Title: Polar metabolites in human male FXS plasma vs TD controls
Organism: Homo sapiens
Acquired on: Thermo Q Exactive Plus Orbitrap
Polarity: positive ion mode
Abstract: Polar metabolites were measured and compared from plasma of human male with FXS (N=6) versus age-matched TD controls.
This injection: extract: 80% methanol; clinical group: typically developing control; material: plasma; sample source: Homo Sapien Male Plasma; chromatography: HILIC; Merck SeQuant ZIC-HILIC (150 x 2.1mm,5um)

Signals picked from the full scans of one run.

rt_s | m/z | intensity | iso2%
9 | 178.114 | 5.7e4 | -
10 | 101.060 | 3.9e4 | -
12 | 163.133 | 4.8e4 | -
13 | 228.123 | 5.4e4 | -
13 | 184.097 | 4.7e4 | -
13 | 104.037 | 4.4e4 | -
15 | 118.091 | 9.7e4 | -
15 | 164.070 | 4.5e4 | -
15 | 432.280 | 4.2e4 | -
16 | 132.056 | 5.3e4 | -
16 | 237.163 | 4.4e4 | -
17 | 165.077 | 5.0e4 | -
19 | 178.133 | 8.1e4 | -
19 | 191.092 | 4.7e4 | -
19 | 319.072 | 4.7e4 | -
19 | 438.378 | 4.7e4 | -
19 | 376.157 | 4.5e4 | -
22 | 393.297 | 4.5e4 | -
22 | 189.066 | 4.3e4 | -
22 | 142.106 | 4.2e4 | -
22 | 428.275 | 4.1e4 | -
23 | 91.055 | 2.1e5 | -
23 | 171.138 | 6.0e4 | -
23 | 142.123 | 3.6e4 | -
25 | 585.287 | 5.9e4 | -
25 | 239.211 | 4.9e4 | -
25 | 124.052 | 4.7e4 | -
28 | 344.227 | 5.0e4 | -
28 | 146.117 | 3.9e4 | -
29 | 91.055 | 2.1e5 | -
29 | 136.067 | 6.8e4 | -
29 | 174.102 | 5.5e4 | -
29 | 195.076 | 4.9e4 | -
29 | 172.112 | 4.8e4 | -
29 | 168.138 | 3.8e4 | -
30 | 211.180 | 4.9e4 | -
30 | 147.076 | 4.7e4 | -
30 | 100.051 | 4.6e4 | -
30 | 116.090 | 4.5e4 | -
30 | 156.991 | 3.5e4 | -
32 | 100.087 | 6.0e4 | -
32 | 139.988 | 4.8e4 | -
32 | 196.097 | 4.8e4 | -
32 | 214.099 | 4.7e4 | -
32 | 164.056 | 3.7e4 | -
33 | 241.118 | 6.1e4 | -
33 | 497.235 | 5.0e4 | -
33 | 223.165 | 4.7e4 | -
33 | 147.092 | 4.5e4 | -
33 | 122.077 | 4.4e4 | -
35 | 215.139 | 5.5e4 | -
35 | 156.138 | 5.4e4 | -
35 | 128.107 | 3.9e4 | -
36 | 203.081 | 6.2e4 | -
36 | 227.139 | 5.4e4 | -
36 | 97.040 | 4.8e4 | -
36 | 219.087 | 4.6e4 | -
36 | 217.097 | 4.0e4 | -
38 | 178.131 | 8.1e4 | -
38 | 123.067 | 5.5e4 | -
38 | 251.248 | 5.5e4 | -
38 | 551.631 | 4.9e4 | -
38 | 432.280 | 4.8e4 | -
38 | 163.108 | 4.3e4 | -
38 | 153.077 | 4.3e4 | -
39 | 178.114 | 6.6e4 | -
39 | 83.086 | 4.8e4 | -
39 | 219.113 | 4.0e4 | -
39 | 163.123 | 3.6e4 | -
41 | 130.154 | 6.6e4 | -
41 | 198.112 | 5.0e4 | -
41 | 204.113 | 4.9e4 | -
41 | 332.331 | 3.5e4 | -
42 | 91.055 | 2.8e5 | -
42 | 224.139 | 5.3e4 | -
42 | 178.086 | 4.5e4 | -
42 | 177.138 | 4.0e4 | -
42 | 150.074 | 3.7e4 | -
43 | 136.067 | 7.0e4 | -
43 | 122.060 | 5.8e4 | -
43 | 165.077 | 5.2e4 | -
43 | 241.101 | 5.1e4 | -
43 | 147.076 | 4.2e4 | -
43 | 353.207 | 4.1e4 | -
45 | 118.089 | 2.0e5 | -
45 | 100.087 | 8.5e4 | -
45 | 155.093 | 5.4e4 | -
45 | 541.261 | 5.3e4 | -
45 | 113.090 | 5.3e4 | -
45 | 244.083 | 5.0e4 | -
45 | 144.927 | 4.7e4 | -
45 | 365.157 | 4.6e4 | -
45 | 223.064 | 4.3e4 | -
45 | 124.052 | 4.3e4 | -
45 | 170.117 | 4.1e4 | -
46 | 585.288 | 4.6e4 | -
48 | 181.108 | 5.3e4 | -
48 | 239.248 | 5.2e4 | -
48 | 196.133 | 4.7e4 | -
49 | 629.314 | 6.1e4 | -
